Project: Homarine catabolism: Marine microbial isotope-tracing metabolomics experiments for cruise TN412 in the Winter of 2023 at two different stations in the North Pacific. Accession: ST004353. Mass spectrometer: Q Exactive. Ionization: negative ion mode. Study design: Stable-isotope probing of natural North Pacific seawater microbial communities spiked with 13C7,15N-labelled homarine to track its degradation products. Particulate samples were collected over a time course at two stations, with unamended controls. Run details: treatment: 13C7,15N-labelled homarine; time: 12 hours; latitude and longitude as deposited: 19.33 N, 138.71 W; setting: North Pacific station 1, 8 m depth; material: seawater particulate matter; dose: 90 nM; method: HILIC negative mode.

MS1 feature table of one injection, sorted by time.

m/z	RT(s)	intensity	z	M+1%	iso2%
212.875	1104	2.8e4	-	-	-
352.887	1104	2.3e4	-	-	-
144.975	1105	2.5e4	-	-	-
115.003	1105	1.9e4	-	-	-
61.027	1108	6.0e4	-	-	-
254.932	1108	3.1e4	-	-	-
212.132	1109	3.4e4	-	-	-
114.935	1109	3.1e4	-	-	-
196.931	1110	3.7e4	-	-	-
118.926	1111	3.2e4	-	-	-
82.960	1112	3.6e4	-	-	-
105.045	1112	3.5e4	-	-	-
71.013	1112	3.4e4	-	-	-
61.037	1112	3.2e4	-	-	-
211.279	1112	2.8e4	-	-	-
222.915	1113	1.1e5	-	-	-
312.894	1113	2.7e4	-	-	-
250.948	1114	1.1e5	-	-	-
160.964	1114	3.3e4	-	-	-
152.983	1114	3.3e4	-	-	-
254.919	1115	8.6e4	-	-	-
110.939	1115	5.3e4	-	-	-
199.170	1115	4.3e4	-	-	-
144.975	1116	3.4e4	-	-	-
214.081	1117	9.6e4	-	-	-
61.010	1117	3.1e4	-	-	-
256.891	1118	3.2e4	-	-	-
258.882	1119	2.2e4	-	-	-
235.121	1120	2.3e4	-	-	-
194.964	1120	4.1e4	-	-	-
148.112	1120	2.5e4	-	-	-
81.045	1122	3.2e4	-	-	-
120.056	1122	3.0e4	-	-	-
167.057	1122	2.2e4	-	-	-
234.917	1122	3.3e4	-	-	-
165.019	1122	2.5e4	-	-	-
117.018	1123	3.8e4	-	-	-
68.013	1124	4.2e4	-	-	-
115.920	1124	3.3e4	-	-	-
61.002	1125	1.7e5	-	-	-
61.017	1125	6.5e4	-	-	-
105.045	1125	4.3e4	-	-	-
172.916	1125	2.8e4	-	-	-
145.051	1125	2.6e4	-	-	-
312.894	1127	3.0e4	-	-	-
61.004	1130	8.3e4	-	-	-
196.931	1130	3.3e4	-	-	-
314.886	1131	4.2e4	-	-	-
171.102	1131	2.2e4	-	-	-
61.027	1133	6.0e4	-	-	-
227.015	1133	2.8e4	-	-	-
133.032	1134	1.9e4	-	-	-
141.001	1135	6.6e4	-	-	-
200.957	1135	5.3e4	-	-	-
186.933	1135	4.4e4	-	-	-
337.906	1136	4.0e4	-	-	-
96.008	1136	3.1e4	-	-	-
234.944	1136	2.9e4	-	-	-
114.019	1136	2.7e4	-	-	-
61.027	1137	5.2e4	-	-	-
176.941	1137	5.2e4	-	-	-
87.019	1137	3.0e4	-	-	-
121.051	1138	4.8e4	-	-	-
151.039	1139	4.0e4	-	-	-
266.929	1139	2.7e4	-	-	-
114.935	1141	2.2e4	-	-	-
276.901	1141	2.1e4	-	-	-
88.987	1142	2.1e4	-	-	-
232.949	1143	4.1e4	-	-	-
196.931	1143	2.7e4	-	-	-
143.070	1144	3.6e4	-	-	-
72.008	1144	3.0e4	-	-	-
96.008	1144	2.7e4	-	-	-
61.027	1145	8.0e4	-	-	-
199.170	1145	3.8e4	-	-	-
78.918	1145	2.7e4	-	-	-
148.112	1145	2.3e4	-	-	-
360.846	1146	7.2e4	-	-	-
109.941	1146	6.8e4	-	-	-
123.055	1147	4.9e4	-	-	-
112.936	1147	3.0e4	-	-	-
162.955	1148	3.2e4	-	-	-
250.871	1149	1.5e5	-	-	-
294.849	1149	7.5e4	-	-	-
298.830	1149	4.8e4	-	-	-
500.773	1150	1.3e5	-	-	-
524.731	1150	1.0e5	-	-	-
240.896	1150	9.0e4	-	-	-
257.865	1150	7.1e4	-	-	-
276.848	1150	6.7e4	-	-	-
522.755	1150	6.4e4	-	-	-
322.848	1150	4.9e4	-	-	-
403.793	1150	4.9e4	-	-	-
194.927	1150	3.2e4	-	-	-
422.794	1150	3.1e4	-	-	-
146.920	1151	6.8e4	-	-	-
546.713	1151	5.0e4	-	-	-
400.785	1151	3.5e4	-	-	-
398.830	1151	3.4e4	-	-	-
78.958	1152	2.0e5	-	-	-
478.791	1152	1.9e5	-	-	-
261.862	1152	1.7e5	-	-	-
194.906	1152	1.1e5	-	-	-
268.857	1152	1.1e5	-	-	-
316.831	1152	8.2e4	-	-	-
276.839	1152	6.5e4	-	-	-
502.750	1152	6.2e4	-	-	-
382.800	1152	5.8e4	-	-	-
380.822	1152	3.7e4	-	-	-
271.865	1152	3.5e4	-	-	-
80.011	1152	3.0e4	-	-	-
358.838	1153	2.0e5	-	-	-
320.853	1153	1.2e5	-	-	-
279.847	1153	7.7e4	-	-	-
61.027	1153	5.7e4	-	-	-
249.877	1153	4.5e4	-	-	-
300.854	1153	3.3e4	-	-	-
392.801	1153	2.0e4	-	-	-
282.856	1154	2.2e5	-	-	-
411.776	1154	4.8e4	-	-	-
61.037	1154	3.6e4	-	-	-
283.630	1154	3.3e4	-	-	-
562.689	1154	2.2e4	-	-	-
138.931	1155	3.8e4	-	-	-
112.998	1155	3.3e4	-	-	-
228.070	1155	2.4e4	-	-	-
111.936	1155	2.3e4	-	-	-
61.115	1156	1.8e5	-	-	-
61.003	1156	1.0e5	-	-	-
171.067	1156	3.7e4	-	-	-
99.019	1156	3.4e4	-	-	-
157.011	1157	4.5e4	-	-	-
121.040	1157	3.2e4	-	-	-
143.915	1157	3.1e4	-	-	-
212.875	1157	2.8e4	-	-	-
61.017	1158	6.2e4	-	-	-
186.933	1159	4.4e4	-	-	-
173.104	1160	7.2e4	-	-	-
132.056	1161	1.9e5	-	-	-
145.051	1161	9.6e4	-	-	-
120.056	1161	9.6e4	-	-	-
118.040	1161	8.7e4	-	-	-
131.036	1161	8.4e4	-	-	-
105.045	1161	8.4e4	-	-	-
148.051	1161	8.1e4	-	-	-
130.040	1161	6.2e4	-	-	-
93.008	1161	5.4e4	-	-	-
117.091	1161	4.4e4	-	-	-
189.078	1161	4.3e4	-	-	-
175.062	1161	3.6e4	-	-	-
252.999	1162	4.0e4	-	-	-
122.035	1163	8.1e4	-	-	-
86.024	1163	6.4e4	-	-	-
65.997	1163	6.2e4	-	-	-
212.132	1163	3.7e4	-	-	-
136.948	1164	3.7e4	-	-	-
114.019	1165	3.4e4	-	-	-
139.937	1167	5.1e4	-	-	-
114.935	1167	3.5e4	-	-	-
61.009	1167	3.4e4	-	-	-
132.056	1168	2.0e5	-	-	-
91.029	1168	1.9e5	-	-	-
68.013	1168	1.5e5	-	-	-
92.024	1168	1.2e5	-	-	-
82.029	1168	1.0e5	-	-	-
136.051	1168	1.0e5	-	-	-
61.036	1168	9.7e4	-	-	-
134.035	1168	8.7e4	-	-	-
95.024	1168	8.2e4	-	-	-
107.024	1168	7.5e4	-	-	-
163.062	1168	7.5e4	-	-	-
105.045	1168	7.1e4	-	-	-
150.066	1168	5.6e4	-	-	-
123.055	1168	5.5e4	-	-	-
133.051	1168	4.7e4	-	-	-
192.910	1168	3.9e4	-	-	-
61.023	1168	3.2e4	-	-	-
227.016	1168	2.8e4	-	-	-
74.993	1169	8.8e4	-	-	-
61.005	1169	6.5e4	-	-	-
115.039	1170	8.8e4	-	-	-
256.236	1170	4.2e4	-	-	-
144.975	1170	2.7e4	-	-	-
214.082	1171	7.8e4	-	-	-
113.023	1171	2.1e4	-	-	-
61.027	1172	6.5e4	-	-	-
140.965	1175	3.2e4	-	-	-
95.975	1175	3.2e4	-	-	-
115.920	1175	2.6e4	-	-	-
61.002	1176	1.7e5	-	-	-
228.070	1176	3.3e4	-	-	-
61.115	1177	1.7e5	-	-	-
234.945	1177	3.5e4	-	-	-
151.039	1178	4.6e4	-	-	-
212.875	1178	2.9e4	-	-	-
61.017	1179	7.3e4	-	-	-
130.040	1179	7.0e4	-	-	-
82.960	1179	5.0e4	-	-	-
121.040	1179	3.4e4	-	-	-
91.021	1180	1.9e5	-	-	-
210.059	1180	9.3e4	-	-	-
199.170	1180	4.1e4	-	-	-
118.926	1180	2.0e4	-	-	-
107.035	1180	2.0e5	-	-	-
172.970	1180	1.7e5	-	-	-
68.013	1180	1.6e5	-	-	-
132.056	1180	1.4e5	-	-	-
82.029	1180	8.1e4	-	-	-
121.051	1180	6.7e4	-	-	-
163.062	1180	5.6e4	-	-	-
97.040	1180	5.0e4	-	-	-
152.917	1180	4.5e4	-	-	-
157.051	1180	4.4e4	-	-	-
150.067	1180	4.2e4	-	-	-
112.998	1180	3.9e4	-	-	-
111.019	1180	3.7e4	-	-	-
103.998	1180	3.2e4	-	-	-
92.024	1181	1.2e5	-	-	-
145.051	1181	7.9e4	-	-	-
81.045	1181	6.3e4	-	-	-
134.035	1181	6.3e4	-	-	-
107.024	1181	5.4e4	-	-	-
138.066	1181	3.5e4	-	-	-
143.071	1181	3.4e4	-	-	-
110.035	1182	5.2e4	-	-	-
124.051	1182	4.6e4	-	-	-
93.008	1182	4.6e4	-	-	-
165.019	1182	3.3e4	-	-	-
118.008	1183	1.9e5	-	-	-
214.080	1183	1.1e5	-	-	-
159.067	1183	5.4e4	-	-	-
61.006	1183	4.0e4	-	-	-
91.021	1184	1.8e5	-	-	-
328.925	1184	5.3e4	-	-	-
72.008	1184	3.2e4	-	-	-
228.940	1184	2.3e4	-	-	-
148.112	1185	4.4e4	-	-	-
180.958	1185	4.2e4	-	-	-
61.010	1185	4.1e4	-	-	-
228.932	1185	3.6e4	-	-	-
99.019	1185	3.2e4	-	-	-
211.279	1185	2.7e4	-	-	-
61.002	1186	1.2e5	-	-	-
314.886	1187	4.2e4	-	-	-
276.901	1187	3.4e4	-	-	-
96.976	1187	2.8e4	-	-	-
318.858	1188	1.8e5	-	-	-
340.840	1188	5.3e4	-	-	-
71.013	1188	4.8e4	-	-	-
123.901	1188	3.2e4	-	-	-
254.919	1189	9.3e4	-	-	-
158.925	1189	8.6e4	-	-	-
78.918	1189	3.4e4	-	-	-
61.017	1191	8.2e4	-	-	-
122.035	1191	6.0e4	-	-	-
175.062	1191	3.5e4	-	-	-
212.018	1191	3.4e4	-	-	-
61.027	1192	6.2e4	-	-	-
98.966	1192	5.8e4	-	-	-
211.279	1192	2.7e4	-	-	-
96.008	1195	3.6e4	-	-	-
61.002	1196	1.9e5	-	-	-
227.014	1196	2.8e4	-	-	-
82.960	1196	2.8e4	-	-	-
172.916	1196	2.4e4	-	-	-
154.959	1197	1.6e5	-	-	-
354.879	1197	2.9e4	-	-	-
213.074	1198	1.2e5	-	-	-
141.001	1198	7.5e4	-	-	-
337.906	1198	3.8e4	-	-	-
280.861	1198	2.9e4	-	-	-
234.917	1198	2.1e4	-	-	-
61.027	1199	6.3e4	-	-	-
100.039	1199	2.5e4	-	-	-
300.905	1201	3.1e4	-	-	-
228.070	1201	2.8e4	-	-	-
160.964	1202	4.8e4	-	-	-
107.043	1202	3.8e4	-	-	-
139.937	1202	2.9e4	-	-	-
61.005	1203	5.8e4	-	-	-
61.007	1203	3.2e4	-	-	-
90.009	1203	2.9e4	-	-	-
215.010	1203	2.4e4	-	-	-
99.019	1204	3.3e4	-	-	-
91.039	1205	2.1e4	-	-	-
314.886	1207	4.3e4	-	-	-
66.009	1207	3.5e4	-	-	-
118.926	1207	3.0e4	-	-	-
115.039	1208	9.8e4	-	-	-
262.908	1208	4.3e4	-	-	-
80.011	1209	4.3e4	-	-	-
337.906	1210	3.0e4	-	-	-
61.004	1211	6.7e4	-	-	-
103.998	1211	3.8e4	-	-	-
228.932	1212	4.2e4	-	-	-
152.983	1212	3.9e4	-	-	-
199.170	1212	3.3e4	-	-	-
292.917	1212	2.8e4	-	-	-
123.055	1213	4.3e4	-	-	-
300.905	1213	3.5e4	-	-	-
111.055	1213	2.2e4	-	-	-
143.107	1214	1.3e5	-	-	-
61.002	1214	1.0e5	-	-	-
266.929	1214	3.5e4	-	-	-
172.916	1214	2.7e4	-	-	-
138.940	1216	3.2e4	-	-	-
115.920	1216	3.0e4	-	-	-
131.035	1217	3.8e4	-	-	-
94.029	1217	2.4e4	-	-	-
130.040	1218	4.3e4	-	-	-
337.906	1218	3.3e4	-	-	-
96.996	1218	2.5e4	-	-	-
122.035	1220	5.2e4	-	-	-
159.067	1220	2.7e4	-	-	-
61.008	1221	3.5e4	-	-	-
99.019	1221	2.7e4	-	-	-
212.875	1221	2.0e4	-	-	-
234.957	1222	2.6e4	-	-	-
92.024	1223	1.3e5	-	-	-
82.029	1223	7.9e4	-	-	-
134.035	1223	7.1e4	-	-	-
82.040	1223	6.2e4	-	-	-
150.066	1223	4.9e4	-	-	-
107.024	1223	4.8e4	-	-	-
124.051	1223	4.8e4	-	-	-
110.035	1223	4.5e4	-	-	-
125.035	1223	4.0e4	-	-	-
97.040	1223	3.8e4	-	-	-
171.067	1223	3.3e4	-	-	-
256.236	1223	3.0e4	-	-	-
283.630	1224	3.1e4	-	-	-
292.917	1224	2.7e4	-	-	-
100.039	1224	2.6e4	-	-	-
268.921	1226	2.3e4	-	-	-
140.965	1227	4.2e4	-	-	-
198.966	1228	2.8e4	-	-	-
144.975	1231	3.1e4	-	-	-
61.036	1232	7.5e4	-	-	-
204.913	1233	5.0e4	-	-	-
148.112	1234	2.9e4	-	-	-
61.002	1235	1.9e5	-	-	-
214.081	1235	1.0e5	-	-	-
90.009	1235	5.0e4	-	-	-
118.040	1235	4.4e4	-	-	-
256.891	1235	2.7e4	-	-	-
87.019	1235	2.5e4	-	-	-
82.029	1236	5.6e4	-	-	-
148.051	1236	5.2e4	-	-	-
107.024	1236	3.9e4	-	-	-
82.040	1236	3.3e4	-	-	-
212.017	1236	3.2e4	-	-	-
123.901	1236	2.8e4	-	-	-
182.931	1236	2.1e4	-	-	-
147.067	1236	2.0e4	-	-	-
107.035	1237	1.5e5	-	-	-
61.027	1237	5.8e4	-	-	-
175.062	1237	3.1e4	-	-	-
190.918	1237	2.6e4	-	-	-
93.017	1237	1.6e4	-	-	-
114.935	1238	2.0e4	-	-	-
61.010	1239	4.4e4	-	-	-
112.998	1239	3.0e4	-	-	-
100.039	1240	2.5e4	-	-	-
228.070	1241	2.8e4	-	-	-
134.894	1242	3.3e4	-	-	-
228.940	1242	2.7e4	-	-	-
212.875	1242	2.4e4	-	-	-
61.027	1242	6.9e4	-	-	-
250.948	1243	1.2e5	-	-	-
143.071	1243	3.1e4	-	-	-
211.279	1243	2.5e4	-	-	-
103.039	1243	1.9e4	-	-	-
61.017	1244	6.8e4	-	-	-
95.979	1246	3.9e4	-	-	-
234.944	1246	3.3e4	-	-	-
228.932	1247	4.2e4	-	-	-
204.913	1249	3.5e4	-	-	-
152.917	1249	3.3e4	-	-	-
96.008	1249	2.3e4	-	-	-
121.051	1250	4.1e4	-	-	-
194.906	1251	2.5e4	-	-	-
114.019	1251	2.4e4	-	-	-
114.935	1251	2.3e4	-	-	-
314.886	1251	2.2e4	-	-	-
99.044	1251	2.1e4	-	-	-
99.019	1251	1.9e4	-	-	-
139.937	1253	4.6e4	-	-	-
81.045	1253	3.3e4	-	-	-
82.040	1253	2.8e4	-	-	-
134.035	1253	2.4e4	-	-	-
61.004	1254	6.1e4	-	-	-
280.861	1254	2.0e4	-	-	-
95.975	1255	3.3e4	-	-	-
157.086	1255	2.4e4	-	-	-
78.958	1258	3.6e4	-	-	-
228.932	1258	3.5e4	-	-	-
82.960	1260	2.6e4	-	-	-
61.027	1261	7.0e4	-	-	-
337.906	1261	4.6e4	-	-	-
105.045	1261	3.4e4	-	-	-
